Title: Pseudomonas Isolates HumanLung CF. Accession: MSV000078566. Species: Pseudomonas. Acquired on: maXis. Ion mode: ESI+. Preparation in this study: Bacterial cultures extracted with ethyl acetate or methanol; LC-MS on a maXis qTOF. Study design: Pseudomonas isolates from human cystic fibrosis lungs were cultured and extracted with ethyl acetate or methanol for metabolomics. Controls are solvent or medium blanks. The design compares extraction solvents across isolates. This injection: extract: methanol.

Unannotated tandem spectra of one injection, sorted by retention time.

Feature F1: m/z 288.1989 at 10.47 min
[
96.0775 ... 5
144.0503 ... 5
146.0591 ... 5
147.0629 ... 5
149.0748 ... 6
160.1265 ... 5
175.0613 ... 5
175.9507 ... 5
176.0675 ... 6
186.0562 ... 19
242.1916 ... 5
273.2196 ... 9
286.1802 ... 18
288.1950 ... 100
]

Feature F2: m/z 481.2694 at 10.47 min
[
100.0634 ... 39
138.1374 ... 38
148.9898 ... 41
185.1630 ... 52
262.9430 ... 40
309.2043 ... 50
311.2088 ... 44
319.9353 ... 43
422.2166 ... 44
429.0635 ... 41
441.3011 ... 39
444.7920 ... 39
478.1290 ... 46
479.2401 ... 100
]

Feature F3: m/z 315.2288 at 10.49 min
[
83.9520 ... 3
136.0478 ... 3
140.0029 ... 3
175.0634 ... 7
182.8958 ... 3
189.0811 ... 3
202.0806 ... 3
216.1014 ... 3
257.0816 ... 3
284.8360 ... 3
285.1887 ... 3
313.1681 ... 3
313.2084 ... 7
315.2251 ... 100
]

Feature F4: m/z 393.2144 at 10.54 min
[
77.0347 ... 7
143.0016 ... 7
219.2159 ... 6
226.9570 ... 9
238.1524 ... 6
270.2361 ... 9
273.9414 ... 7
312.9558 ... 7
349.1809 ... 7
391.1422 ... 8
391.2097 ... 10
391.3115 ... 6
393.2088 ... 100
]

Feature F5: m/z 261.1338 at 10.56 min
[
146.0643 ... 1
158.1012 ... 1
172.0771 ... 1
175.0641 ... 4
187.0534 ... 1
191.0078 ... 1
218.8389 ... 1
240.2202 ... 1
256.0012 ... 1
256.2400 ... 1
259.0745 ... 3
259.1194 ... 2
259.2177 ... 1
261.1311 ... 100
]

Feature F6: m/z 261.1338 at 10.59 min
[
77.9190 ... 2
98.1363 ... 3
118.9319 ... 2
175.0622 ... 6
188.0687 ... 3
219.1865 ... 2
228.0886 ... 2
234.8301 ... 2
248.1985 ... 2
250.1835 ... 2
259.0784 ... 2
259.1147 ... 4
259.1556 ... 2
261.1315 ... 100
]

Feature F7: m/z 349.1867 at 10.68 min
[
160.1310 ... 7
185.0468 ... 6
201.0694 ... 5
202.1458 ... 6
218.1803 ... 5
240.0231 ... 6
251.1948 ... 5
260.2497 ... 5
281.9088 ... 5
310.1710 ... 5
347.1443 ... 5
347.2134 ... 5
347.2839 ... 6
349.1820 ... 100
]

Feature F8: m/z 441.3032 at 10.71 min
[
226.9501 ... 6
278.1362 ... 4
287.1508 ... 4
308.1696 ... 4
308.9000 ... 4
316.1599 ... 4
364.8074 ... 4
388.7768 ... 5
420.2279 ... 4
438.2359 ... 5
439.2324 ... 7
439.3354 ... 6
439.7541 ... 4
441.2968 ... 100
]

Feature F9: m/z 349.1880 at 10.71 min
[
123.9682 ... 6
149.0967 ... 4
156.0191 ... 4
166.0210 ... 5
190.0492 ... 7
266.1954 ... 5
281.9118 ... 5
282.1424 ... 4
285.1078 ... 6
308.1591 ... 6
310.9702 ... 4
347.1292 ... 5
347.1743 ... 5
349.1832 ... 100
]

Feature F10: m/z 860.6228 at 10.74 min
[
146.9856 ... 7
158.9654 ... 12
198.9709 ... 9
226.9481 ... 11
315.1583 ... 12
332.6829 ... 7
416.9914 ... 7
441.2959 ... 100
442.2954 ... 25
457.3419 ... 8
541.9312 ... 7
632.8827 ... 7
791.4780 ... 9
857.5398 ... 9
]

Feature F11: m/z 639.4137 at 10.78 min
[
137.1268 ... 9
158.9730 ... 9
209.9509 ... 10
228.9487 ... 8
267.1215 ... 9
283.2613 ... 11
284.2821 ... 9
311.2905 ... 12
377.1817 ... 9
562.8529 ... 9
569.3301 ... 16
637.1851 ... 13
637.4564 ... 11
639.4089 ... 100
]

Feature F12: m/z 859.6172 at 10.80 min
[
441.2971 ... 100
442.3006 ... 45
443.2979 ... 7
]

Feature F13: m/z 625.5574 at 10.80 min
[
110.1016 ... 42
115.0859 ... 54
116.0892 ... 76
133.0980 ... 48
229.0841 ... 41
333.2894 ... 53
352.9021 ... 64
369.3034 ... 100
416.4189 ... 45
466.3342 ... 44
488.8827 ... 42
622.4053 ... 43
622.5344 ... 42
623.3768 ... 64
]

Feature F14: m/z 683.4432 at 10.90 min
[
115.0859 ... 51
216.9210 ... 58
237.2228 ... 55
263.1107 ... 54
430.0737 ... 52
469.9459 ... 64
475.8779 ... 67
482.2709 ... 60
488.7593 ... 66
498.9332 ... 65
617.4116 ... 53
680.4204 ... 62
681.4157 ... 100
681.4335 ... 90
]

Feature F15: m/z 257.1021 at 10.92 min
[
106.1194 ... 6
135.0934 ... 6
147.0802 ... 4
158.0037 ... 4
175.0573 ... 4
178.0341 ... 5
186.0579 ... 5
187.0224 ... 4
189.0940 ... 5
191.0629 ... 6
237.1465 ... 5
239.1404 ... 6
255.1196 ... 5
257.0989 ... 100
]

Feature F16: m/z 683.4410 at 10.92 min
[
157.0972 ... 8
267.1802 ... 10
340.7005 ... 7
409.2597 ... 8
432.8970 ... 7
455.3151 ... 8
518.9521 ... 8
537.1624 ... 8
613.0201 ... 8
613.3457 ... 13
632.2080 ... 14
680.4220 ... 24
681.4274 ... 11
683.4323 ... 100
]

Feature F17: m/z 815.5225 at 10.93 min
[
103.9477 ... 11
135.0032 ... 18
137.0080 ... 9
226.9510 ... 17
265.9576 ... 14
270.9759 ... 15
294.0396 ... 10
410.9279 ... 11
427.2935 ... 14
491.3145 ... 11
577.5217 ... 17
609.9009 ... 9
813.5079 ... 16
815.5151 ... 100
]

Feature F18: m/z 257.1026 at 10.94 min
[
133.0934 ... 7
174.1185 ... 5
175.0629 ... 10
177.1085 ... 6
181.8585 ... 5
188.0772 ... 6
190.9747 ... 7
230.8219 ... 5
239.1389 ... 5
240.1276 ... 6
255.1217 ... 11
255.1475 ... 9
255.2344 ... 5
257.0989 ... 100
]

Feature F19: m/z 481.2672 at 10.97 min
[
175.0310 ... 7
205.0957 ... 7
226.9512 ... 6
245.1050 ... 6
293.1702 ... 6
374.2163 ... 7
377.2090 ... 6
434.2892 ... 6
441.0991 ... 6
441.2976 ... 48
442.3051 ... 23
443.2931 ... 9
460.9836 ... 6
481.2623 ... 100
]

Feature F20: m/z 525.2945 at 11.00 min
[
133.0868 ... 9
141.1377 ... 11
184.8873 ... 13
252.8817 ... 10
309.1558 ... 11
329.1330 ... 9
391.3789 ... 9
416.3344 ... 10
430.4130 ... 9
511.3523 ... 9
522.5926 ... 15
523.4545 ... 9
523.5525 ... 9
525.2887 ... 100
]

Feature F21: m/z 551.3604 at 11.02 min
[
111.0367 ... 12
199.0935 ... 12
243.0966 ... 9
260.7407 ... 11
269.1283 ... 10
331.1733 ... 13
405.2962 ... 13
437.2584 ... 14
481.2582 ... 18
482.2762 ... 29
536.7427 ... 10
549.2953 ... 14
549.3461 ... 10
551.3537 ... 100
]

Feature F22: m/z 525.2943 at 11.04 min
[
126.9837 ... 6
144.0790 ... 7
177.1246 ... 7
187.0522 ... 7
225.0756 ... 7
288.1947 ... 7
339.1633 ... 8
455.2615 ... 7
455.3102 ... 12
522.3251 ... 7
522.5963 ... 19
523.2690 ... 10
523.6108 ... 19
525.2874 ... 100
]

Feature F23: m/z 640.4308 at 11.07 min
[
134.9997 ... 26
226.9500 ... 43
242.8455 ... 25
283.2613 ... 36
311.2913 ... 50
364.9215 ... 25
369.0761 ... 27
471.1545 ... 26
569.3063 ... 45
614.7254 ... 27
638.0844 ... 27
638.3529 ... 42
638.7505 ... 30
640.4355 ... 100
]

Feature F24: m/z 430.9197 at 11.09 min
[
67.9519 ... 7
149.0222 ... 12
150.0263 ... 6
158.9652 ... 16
160.9737 ... 7
161.0192 ... 8
193.0426 ... 7
226.9520 ... 100
227.1640 ... 6
311.2862 ... 10
413.2704 ... 6
415.3034 ... 6
427.1659 ... 8
429.3205 ... 18
]

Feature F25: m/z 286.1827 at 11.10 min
[
107.0664 ... 26
113.0714 ... 32
116.1042 ... 27
146.0585 ... 32
149.0360 ... 26
165.0637 ... 27
175.0620 ... 100
176.0643 ... 27
185.0494 ... 27
186.0530 ... 77
188.0706 ... 44
189.0741 ... 50
284.1916 ... 28
284.3263 ... 40
]

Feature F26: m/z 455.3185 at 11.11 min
[
150.0291 ... 4
177.0244 ... 4
187.0963 ... 3
291.0726 ... 4
320.8979 ... 4
331.0964 ... 3
365.2951 ... 3
394.0962 ... 3
452.4988 ... 4
453.2023 ... 4
453.2463 ... 3
453.4864 ... 4
453.7998 ... 4
455.3140 ... 100
]

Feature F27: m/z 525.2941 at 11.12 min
[
133.0869 ... 8
320.8595 ... 9
331.7883 ... 9
357.2100 ... 9
437.2514 ... 8
455.3127 ... 23
456.3149 ... 11
458.9533 ... 9
486.7528 ... 8
490.3105 ... 12
505.3105 ... 9
522.6035 ... 19
523.5905 ... 19
525.2890 ... 100
]

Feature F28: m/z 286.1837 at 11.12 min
[
147.0681 ... 39
153.8180 ... 25
175.0620 ... 100
176.0647 ... 19
186.0537 ... 76
188.0644 ... 42
200.0695 ... 19
214.0885 ... 30
219.0633 ... 20
228.1131 ... 21
269.2662 ... 19
270.2826 ... 19
273.9553 ... 25
284.2963 ... 21
]

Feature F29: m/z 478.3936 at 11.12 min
[
127.1468 ... 26
132.9240 ... 24
133.0869 ... 24
149.0221 ... 69
168.0349 ... 24
177.1133 ... 28
217.1181 ... 25
239.1458 ... 24
259.1184 ... 24
275.1619 ... 43
303.1198 ... 26
307.1925 ... 34
370.9027 ... 30
441.3008 ... 100
]

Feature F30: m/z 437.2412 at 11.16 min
[
108.0773 ... 5
122.0922 ... 5
199.0848 ... 5
296.9426 ... 5
302.2150 ... 4
304.9711 ... 4
325.3958 ... 4
347.6947 ... 5
369.2514 ... 4
405.4799 ... 4
406.2134 ... 6
435.2724 ... 5
435.3609 ... 5
437.2354 ... 100
]

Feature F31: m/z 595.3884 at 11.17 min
[
165.0199 ... 7
173.0514 ... 7
186.0844 ... 7
204.1332 ... 8
236.9774 ... 7
363.3794 ... 8
525.2886 ... 19
526.2870 ... 8
550.9209 ... 7
592.2319 ... 8
592.8325 ... 9
593.3126 ... 8
593.3853 ... 8
595.3797 ... 100
]

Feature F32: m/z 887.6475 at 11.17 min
[
93.0661 ... 8
226.9468 ... 11
273.3320 ... 8
294.9505 ... 9
316.1559 ... 7
430.9306 ... 9
454.4908 ... 6
455.3135 ... 100
456.3140 ... 42
457.3110 ... 8
496.3450 ... 7
574.2087 ... 6
650.4919 ... 6
651.8627 ... 7
]

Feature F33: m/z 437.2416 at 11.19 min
[
135.0030 ... 100
153.1297 ... 91
184.8868 ... 76
187.0575 ... 71
203.1254 ... 83
227.1906 ... 88
303.3542 ... 88
358.1945 ... 71
369.1943 ... 76
372.3320 ... 74
434.2427 ... 79
434.2925 ... 83
435.3115 ... 69
435.6702 ... 91
]

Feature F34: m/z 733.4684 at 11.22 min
[
164.0148 ... 25
167.9792 ... 53
216.8217 ... 24
226.9525 ... 67
301.1969 ... 23
330.1154 ... 23
362.9215 ... 24
394.8898 ... 23
413.2029 ... 59
455.4808 ... 23
478.2345 ... 42
575.4988 ... 40
729.4696 ... 34
733.4589 ... 100
]

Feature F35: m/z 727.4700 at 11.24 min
[
129.9878 ... 30
149.1308 ... 29
181.1751 ... 32
195.0576 ... 28
226.9505 ... 44
362.9290 ... 41
381.3084 ... 28
478.3209 ... 28
563.5009 ... 33
591.5424 ... 30
671.4861 ... 28
685.4359 ... 100
686.4387 ... 68
723.4952 ... 32
]

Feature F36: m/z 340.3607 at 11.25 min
[
49.0005 ... 5
130.1308 ... 5
136.0038 ... 6
165.0126 ... 5
198.0899 ... 4
215.0615 ... 7
219.1099 ... 6
226.8672 ... 5
256.2624 ... 5
293.3405 ... 6
298.3335 ... 7
322.3601 ... 4
338.7092 ... 6
340.3575 ... 100
]

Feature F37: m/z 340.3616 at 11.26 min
[
71.0838 ... 96
135.0040 ... 88
147.0630 ... 77
177.1326 ... 80
186.0523 ... 73
200.2014 ... 95
255.9090 ... 88
261.7701 ... 86
269.3048 ... 79
270.8383 ... 82
295.2998 ... 100
301.0132 ... 75
337.0999 ... 80
337.2278 ... 80
]

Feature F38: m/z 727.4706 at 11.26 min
[
175.0020 ... 31
179.0470 ... 24
184.0791 ... 23
185.9888 ... 29
226.9479 ... 60
276.9431 ... 25
301.9944 ... 24
413.2059 ... 55
564.5024 ... 29
589.5140 ... 67
685.4303 ... 100
689.4156 ... 25
723.5075 ... 34
725.3961 ... 37
]

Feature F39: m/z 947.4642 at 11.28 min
[
159.1387 ... 6
221.9790 ... 6
226.9498 ... 24
227.9624 ... 6
251.0781 ... 6
270.0036 ... 6
280.1410 ... 7
371.1438 ... 6
404.9562 ... 6
608.8679 ... 6
814.8558 ... 7
877.7218 ... 10
896.4238 ... 6
947.4547 ... 100
]

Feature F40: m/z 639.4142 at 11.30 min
[
226.9523 ... 35
247.1335 ... 31
265.9713 ... 36
283.2628 ... 57
303.0840 ... 37
311.2878 ... 66
363.9236 ... 64
468.8292 ... 34
502.3432 ... 31
523.0524 ... 32
569.3125 ... 100
573.3370 ... 32
608.8832 ... 35
637.3985 ... 43
]

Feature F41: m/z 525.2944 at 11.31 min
[
108.0815 ... 41
185.8838 ... 47
217.1586 ... 42
271.1557 ... 41
320.8682 ... 43
361.1113 ... 57
440.1670 ... 48
455.3148 ... 76
456.3116 ... 85
514.7357 ... 49
518.8245 ... 47
522.5969 ... 65
523.2612 ... 100
523.5953 ... 50
]

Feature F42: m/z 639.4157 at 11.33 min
[
227.9563 ... 5
239.9582 ... 4
265.1837 ... 4
283.2581 ... 8
311.2954 ... 4
315.2019 ... 4
331.1752 ... 4
485.2733 ... 4
507.2969 ... 5
569.3105 ... 7
570.3138 ... 5
598.4275 ... 4
637.3758 ... 4
639.4075 ... 100
]

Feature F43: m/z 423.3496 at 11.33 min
[
190.8511 ... 42
216.9227 ... 100
226.9497 ... 44
269.9908 ... 34
298.7562 ... 39
339.1303 ... 42
394.2018 ... 53
420.2648 ... 43
421.1259 ... 47
421.2351 ... 50
]

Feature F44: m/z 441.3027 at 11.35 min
[
97.0630 ... 8
165.0126 ... 9
203.1315 ... 7
239.1207 ... 8
245.2203 ... 7
261.1299 ... 8
265.0931 ... 10
271.1463 ... 7
276.1590 ... 8
371.1550 ... 8
438.2378 ... 19
438.7913 ... 8
439.3361 ... 12
441.2972 ... 100
]

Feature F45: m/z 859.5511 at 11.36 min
[
177.1220 ... 45
198.9825 ... 49
226.9522 ... 81
270.0269 ... 61
314.2174 ... 44
362.9215 ... 64
424.3477 ... 61
441.2977 ... 100
584.9301 ... 42
633.3793 ... 46
653.9589 ... 44
719.8644 ... 57
735.9415 ... 45
829.0882 ... 45
]

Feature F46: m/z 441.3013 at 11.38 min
[
109.0667 ... 8
197.9783 ... 7
209.1593 ... 7
223.7527 ... 7
243.1345 ... 8
284.1654 ... 7
412.1031 ... 9
416.7856 ... 8
437.4594 ... 7
438.2365 ... 21
439.1756 ... 8
439.2369 ... 7
439.3910 ... 8
441.2974 ... 100
]

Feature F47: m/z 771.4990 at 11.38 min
[
195.0042 ... 19
197.0136 ... 11
226.9492 ... 74
228.9613 ... 12
264.0062 ... 10
362.9251 ... 20
430.9168 ... 18
498.8987 ... 23
566.8892 ... 15
577.5223 ... 10
634.8723 ... 17
707.4457 ... 23
727.4794 ... 11
771.4921 ... 100
]

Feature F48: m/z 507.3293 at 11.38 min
[
243.1273 ... 7
253.1447 ... 10
276.1529 ... 8
354.0319 ... 9
400.4452 ... 8
436.9435 ... 7
437.2332 ... 16
441.3021 ... 9
459.2303 ... 8
467.2339 ... 8
469.3272 ... 8
504.5143 ... 11
505.4158 ... 9
507.3258 ... 100
]

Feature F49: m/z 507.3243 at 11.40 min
[
135.0033 ... 8
169.0549 ... 9
195.1689 ... 7
207.1296 ... 7
236.9903 ... 8
356.9688 ... 8
437.2401 ... 19
441.2911 ... 20
459.2161 ... 12
469.3270 ... 19
504.3217 ... 10
504.5249 ... 8
505.3227 ... 12
507.3273 ... 100
]

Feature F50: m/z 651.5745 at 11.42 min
[
115.0863 ... 15
226.9518 ... 16
258.1098 ... 8
263.2335 ... 9
369.3056 ... 8
378.3045 ... 18
379.3146 ... 8
395.3264 ... 8
447.9002 ... 8
648.4683 ... 12
649.1337 ... 8
649.4479 ... 17
649.5336 ... 8
651.5668 ... 100
]

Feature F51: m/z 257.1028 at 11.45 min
[
104.9545 ... 4
146.0637 ... 5
147.0681 ... 5
159.0914 ... 5
175.0604 ... 18
187.0527 ... 4
188.0664 ... 5
202.8370 ... 5
205.0391 ... 5
211.1033 ... 4
230.1491 ... 4
236.8621 ... 5
255.2098 ... 4
257.0992 ... 100
]

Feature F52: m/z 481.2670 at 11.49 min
[
118.9692 ... 6
127.9208 ... 7
226.9458 ... 6
228.2064 ... 6
348.8178 ... 8
430.3065 ... 6
439.2802 ... 5
441.3036 ... 15
442.2991 ... 9
444.2525 ... 6
447.2813 ... 8
470.0814 ... 5
479.3211 ... 8
481.2613 ... 100
]

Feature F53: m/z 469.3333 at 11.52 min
[
122.0949 ... 4
184.2253 ... 4
226.9513 ... 9
240.1253 ... 5
265.9609 ... 18
417.1027 ... 4
417.3871 ... 4
427.2904 ... 4
467.1042 ... 67
467.1831 ... 4
467.2468 ... 9
467.2543 ... 5
467.3661 ... 7
469.3278 ... 100
]

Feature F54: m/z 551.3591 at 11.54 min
[
150.8661 ... 5
160.1320 ... 5
265.9605 ... 7
268.9659 ... 4
293.7229 ... 4
393.1882 ... 5
481.2581 ... 17
482.2643 ... 7
483.2648 ... 6
485.2482 ... 5
544.3813 ... 5
549.3520 ... 7
549.8497 ... 5
551.3547 ... 100
]

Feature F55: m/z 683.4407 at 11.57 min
[
158.9615 ... 81
164.0094 ... 66
165.1662 ... 36
175.0102 ... 32
270.9730 ... 33
305.1564 ... 32
362.9333 ... 57
390.2974 ... 38
523.2882 ... 33
547.4734 ... 100
597.3268 ... 40
612.8683 ... 34
613.3547 ... 53
681.4176 ... 46
]

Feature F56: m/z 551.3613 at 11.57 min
[
122.0948 ... 14
169.0784 ... 8
253.3156 ... 9
260.8377 ... 8
312.2985 ... 8
403.3647 ... 7
412.4261 ... 8
428.1665 ... 8
465.2574 ... 9
481.2589 ... 27
514.3141 ... 8
531.3730 ... 8
549.3440 ... 11
551.3552 ... 100
]

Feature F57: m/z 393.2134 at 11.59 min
[
147.9890 ... 4
192.9216 ... 5
227.0898 ... 4
277.9648 ... 4
287.0979 ... 5
287.1249 ... 4
322.0647 ... 4
359.7380 ... 5
362.1989 ... 6
372.0497 ... 5
391.1161 ... 6
391.1750 ... 5
391.2195 ... 8
393.2085 ... 100
]

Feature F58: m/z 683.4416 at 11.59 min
[
120.9654 ... 10
121.1033 ... 7
135.1169 ... 8
226.9470 ... 10
297.2791 ... 10
362.9301 ... 9
547.4692 ... 19
597.3252 ... 10
613.3394 ... 8
614.3410 ... 8
665.4672 ... 10
681.4248 ... 10
681.4950 ... 9
683.4349 ... 100
]

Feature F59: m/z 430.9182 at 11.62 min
[
76.0737 ... 7
108.0881 ... 7
149.0202 ... 12
158.9638 ... 28
226.9513 ... 100
227.9532 ... 9
228.9492 ... 6
294.9412 ... 8
311.2955 ... 13
362.9221 ... 8
428.2841 ... 14
429.1615 ... 16
429.2798 ... 10
429.3228 ... 31
]

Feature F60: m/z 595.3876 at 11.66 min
[
156.0667 ... 4
177.8831 ... 4
362.9241 ... 9
456.2675 ... 5
469.2316 ... 9
513.1992 ... 4
525.2851 ... 18
526.2844 ... 6
592.3927 ... 6
592.8789 ... 7
593.1790 ... 5
593.3599 ... 7
593.5081 ... 5
595.3816 ... 100
]

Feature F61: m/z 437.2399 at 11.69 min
[
149.0241 ... 7
184.9550 ... 7
200.1595 ... 6
209.0413 ... 5
228.1310 ... 5
265.9883 ... 8
320.8584 ... 6
323.6834 ... 8
371.1618 ... 8
428.0266 ... 6
434.1239 ... 6
435.2359 ... 7
435.3020 ... 6
437.2357 ... 100
]

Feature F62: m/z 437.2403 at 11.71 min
[
107.0007 ... 6
107.0810 ... 6
142.0210 ... 6
165.0129 ... 6
229.2173 ... 6
232.9741 ... 7
240.1561 ... 7
301.1105 ... 6
393.3145 ... 6
394.9617 ... 6
399.3869 ... 7
434.3647 ... 6
435.3023 ... 6
437.2353 ... 100
]

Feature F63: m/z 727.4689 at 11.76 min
[
149.1335 ... 8
166.0266 ... 8
226.9450 ... 12
287.9714 ... 7
312.2916 ... 7
416.1318 ... 7
563.5048 ... 8
589.5242 ... 12
591.5082 ... 8
685.4313 ... 26
705.8203 ... 8
717.4387 ... 7
723.4990 ... 8
727.4617 ... 100
]

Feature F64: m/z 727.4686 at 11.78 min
[
130.9949 ... 5
226.9504 ... 6
265.9591 ... 7
303.1507 ... 5
589.5243 ... 5
641.3568 ... 4
685.4344 ... 24
685.6050 ... 5
686.4424 ... 8
689.4135 ... 5
723.5068 ... 5
724.4796 ... 6
725.8137 ... 9
727.4585 ... 100
]

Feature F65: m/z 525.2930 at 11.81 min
[
108.0859 ... 8
320.8795 ... 10
323.9806 ... 8
361.1158 ... 15
369.6846 ... 11
407.9770 ... 10
451.1980 ... 8
452.3060 ... 8
455.3114 ... 8
478.3951 ... 9
486.3702 ... 10
522.5892 ... 25
523.6012 ... 18
525.2866 ... 100
]

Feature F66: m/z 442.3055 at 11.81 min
[
129.9924 ... 40
134.0940 ... 43
158.9606 ... 44
173.0781 ... 36
200.0551 ... 39
275.1054 ... 37
304.1039 ... 42
328.1590 ... 37
335.2542 ... 43
355.9658 ... 37
431.8836 ... 44
439.2397 ... 70
439.4252 ... 37
442.2997 ... 100
]

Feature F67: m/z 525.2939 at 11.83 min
[
252.8724 ... 9
270.3137 ... 7
277.1591 ... 8
283.7596 ... 7
327.2025 ... 7
341.1749 ... 8
395.2303 ... 10
397.1035 ... 7
452.0314 ... 7
456.3183 ... 14
522.5938 ... 24
523.3224 ... 8
523.6039 ... 14
525.2883 ... 100
]

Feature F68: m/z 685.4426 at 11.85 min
[
47.0631 ... 2
226.9468 ... 3
256.8873 ... 2
259.1084 ... 3
311.2656 ... 3
547.4714 ... 14
548.4730 ... 10
549.4991 ... 3
583.8434 ... 3
669.4620 ... 2
682.4446 ... 3
682.6085 ... 3
683.4337 ... 54
685.4355 ... 100
]

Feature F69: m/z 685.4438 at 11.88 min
[
164.0073 ... 1
226.9474 ... 2
455.3198 ... 1
467.3539 ... 1
547.4691 ... 9
548.4756 ... 3
597.3192 ... 1
664.4479 ... 2
666.4540 ... 1
681.4174 ... 1
682.5831 ... 1
683.3283 ... 1
683.4318 ... 23
685.4350 ... 100
]

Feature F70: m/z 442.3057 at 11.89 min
[
170.9983 ... 76
186.1637 ... 77
199.0767 ... 73
214.1057 ... 54
236.9843 ... 56
265.9557 ... 55
275.1111 ... 97
305.1771 ... 58
331.0598 ... 55
372.8592 ... 66
378.6521 ... 58
399.7205 ... 54
439.2403 ... 100
440.2600 ... 68
]

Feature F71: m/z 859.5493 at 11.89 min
[
101.0572 ... 10
158.9607 ... 11
201.0723 ... 37
226.9522 ... 36
239.0871 ... 10
249.9164 ... 11
430.9106 ... 14
432.9430 ... 11
437.1428 ... 10
509.2220 ... 10
793.4957 ... 16
794.5157 ... 13
856.5309 ... 14
859.5378 ... 100
]

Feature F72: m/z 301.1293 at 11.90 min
[
127.9049 ... 6
174.0587 ... 5
175.0629 ... 7
212.2438 ... 5
233.9771 ... 5
252.8978 ... 5
254.8792 ... 8
258.1999 ... 6
263.2438 ... 5
283.1701 ... 5
299.1058 ... 12
299.1422 ... 10
299.1878 ... 6
301.1256 ... 100
]

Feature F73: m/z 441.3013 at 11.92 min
[
197.9796 ... 9
198.9230 ... 11
236.9786 ... 9
267.2297 ... 8
317.1205 ... 9
320.8589 ... 8
354.3992 ... 11
359.2023 ... 8
360.8558 ... 8
399.2361 ... 15
438.2364 ... 20
439.2505 ... 13
439.4345 ... 9
441.2966 ... 100
]

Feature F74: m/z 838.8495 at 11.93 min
[
173.0786 ... 100
226.9504 ... 57
248.0300 ... 15
266.0395 ... 19
287.8164 ... 9
362.9272 ... 14
430.9081 ... 14
441.4054 ... 9
470.9317 ... 10
566.8915 ... 16
634.8729 ... 16
702.8585 ... 28
771.4927 ... 17
772.5046 ... 9
]

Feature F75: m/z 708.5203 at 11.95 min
[
439.2033 ... 32
440.2084 ... 7
495.2656 ... 100
496.2685 ... 30
497.2682 ... 9
551.3287 ... 58
552.3334 ... 19
553.3306 ... 4
607.3920 ... 15
608.3903 ... 6
663.4550 ... 86
664.4581 ... 34
665.4598 ... 9
708.5129 ... 77
]

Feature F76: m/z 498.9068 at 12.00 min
[
158.9623 ... 17
162.0537 ... 6
164.0812 ... 5
226.9505 ... 100
227.9587 ... 9
248.7163 ... 6
325.0597 ... 5
362.9225 ... 13
390.3996 ... 7
430.9222 ... 6
433.1956 ... 6
455.3124 ... 9
497.2328 ... 9
497.3739 ... 6
]

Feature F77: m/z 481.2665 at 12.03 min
[
229.1931 ... 6
255.2002 ... 5
265.9657 ... 7
373.3975 ... 7
398.1908 ... 6
403.0573 ... 6
441.3001 ... 9
441.3548 ... 7
453.9583 ... 5
458.9744 ... 5
459.9468 ... 6
478.2782 ... 5
479.2478 ... 8
481.2634 ... 100
]

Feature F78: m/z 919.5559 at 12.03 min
[
226.9415 ... 7
257.0982 ... 100
258.0995 ... 12
258.1417 ... 7
259.1060 ... 10
259.1540 ... 5
260.1644 ... 51
261.1300 ... 27
261.1644 ... 8
262.1363 ... 5
265.9578 ... 5
270.9784 ... 5
685.4332 ... 7
853.7188 ... 9
]

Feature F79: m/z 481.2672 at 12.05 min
[
207.9156 ... 5
256.9582 ... 5
259.1700 ... 6
413.1871 ... 5
415.1307 ... 4
432.7703 ... 6
441.2969 ... 11
442.3016 ... 6
457.6762 ... 5
478.2792 ... 11
478.4968 ... 4
479.1934 ... 6
479.2452 ... 8
481.2638 ... 100
]

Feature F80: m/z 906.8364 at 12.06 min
[
226.9515 ... 53
243.0838 ... 30
243.1203 ... 21
244.1248 ... 19
244.1679 ... 27
245.0997 ... 100
245.1388 ... 17
246.1055 ... 21
247.1097 ... 26
362.9291 ... 24
430.9098 ... 19
566.8793 ... 20
903.5671 ... 42
904.5847 ... 46
]

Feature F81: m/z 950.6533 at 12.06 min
[
226.9508 ... 17
285.0908 ... 11
286.1802 ... 99
287.0726 ... 7
287.1078 ... 13
287.1443 ... 9
287.1812 ... 28
288.1946 ... 100
288.2898 ... 14
289.2025 ... 27
685.4477 ... 11
880.7469 ... 6
947.5787 ... 9
948.5894 ... 13
]

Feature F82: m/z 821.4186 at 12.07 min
[
139.0888 ... 7
158.0214 ... 7
162.1265 ... 15
226.9484 ... 12
265.9632 ... 7
403.2648 ... 7
492.9836 ... 7
685.4346 ... 100
686.4413 ... 38
687.4444 ... 25
688.4378 ... 11
817.6078 ... 9
818.5329 ... 8
818.6041 ... 8
]

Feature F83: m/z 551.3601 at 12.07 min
[
127.0445 ... 13
265.9590 ... 14
286.1879 ... 11
349.1815 ... 9
403.2368 ... 10
466.2449 ... 10
482.2633 ... 12
508.2348 ... 9
510.7138 ... 10
545.9510 ... 11
548.3126 ... 9
548.3535 ... 16
549.3527 ... 17
551.3556 ... 100
]

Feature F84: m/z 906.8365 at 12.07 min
[
135.0011 ... 14
226.9506 ... 28
243.0862 ... 24
244.1658 ... 15
245.1008 ... 100
246.1015 ... 17
247.1141 ... 14
362.9252 ... 18
430.9150 ... 25
498.9077 ... 16
634.8696 ... 15
770.8549 ... 18
903.5635 ... 38
904.5723 ... 31
]

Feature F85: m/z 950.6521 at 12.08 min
[
166.8915 ... 6
226.9478 ... 8
285.0865 ... 6
286.1794 ... 90
287.0734 ... 8
287.1848 ... 15
288.1941 ... 100
288.2886 ... 9
289.2003 ... 13
290.2008 ... 8
401.9393 ... 7
685.4385 ... 9
687.4608 ... 6
947.5928 ... 8
]

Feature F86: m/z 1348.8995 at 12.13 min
[
226.9485 ... 7
430.9005 ... 7
430.9294 ... 8
490.8964 ... 8
612.5828 ... 9
683.9286 ... 6
685.3343 ... 10
685.4340 ... 100
686.4364 ... 49
687.4478 ... 11
702.4155 ... 6
741.8938 ... 6
784.5703 ... 6
894.8233 ... 6
]

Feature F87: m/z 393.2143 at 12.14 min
[
154.9798 ... 5
188.2272 ... 6
226.9424 ... 4
270.3183 ... 4
307.0883 ... 4
362.7740 ... 5
391.0130 ... 4
391.1944 ... 3
393.2089 ... 100
]

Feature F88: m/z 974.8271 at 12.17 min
[
226.9502 ... 55
309.1297 ... 28
310.1287 ... 29
311.1896 ... 19
312.1905 ... 41
313.2088 ... 55
314.2102 ... 68
315.1058 ... 85
315.2241 ... 100
316.1084 ... 18
316.2277 ... 47
362.9276 ... 18
838.8304 ... 22
839.8195 ... 17
]

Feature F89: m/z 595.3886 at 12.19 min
[
200.1061 ... 36
213.1114 ... 43
226.9533 ... 100
411.8811 ... 36
430.8966 ... 33
458.9362 ... 36
525.2892 ... 72
525.3912 ... 34
529.8197 ... 32
550.8579 ... 34
556.1709 ... 34
592.3961 ... 34
593.3618 ... 41
593.5204 ... 39
]

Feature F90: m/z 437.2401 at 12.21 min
[
175.1024 ... 70
226.9606 ... 82
232.9769 ... 65
242.9919 ... 58
245.2270 ... 62
267.1547 ... 68
270.9896 ... 100
271.1435 ... 62
329.1370 ... 56
333.9954 ... 61
399.1801 ... 74
422.2383 ... 67
434.3107 ... 61
435.3188 ... 58
]

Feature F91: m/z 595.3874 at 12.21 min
[
158.9609 ... 6
209.1651 ... 8
243.1160 ... 8
252.8884 ... 6
413.1702 ... 5
459.8829 ... 7
505.8472 ... 6
508.7018 ... 6
525.2848 ... 18
532.2589 ... 6
570.0233 ... 6
574.5355 ... 7
591.3826 ... 5
595.3836 ... 100
]
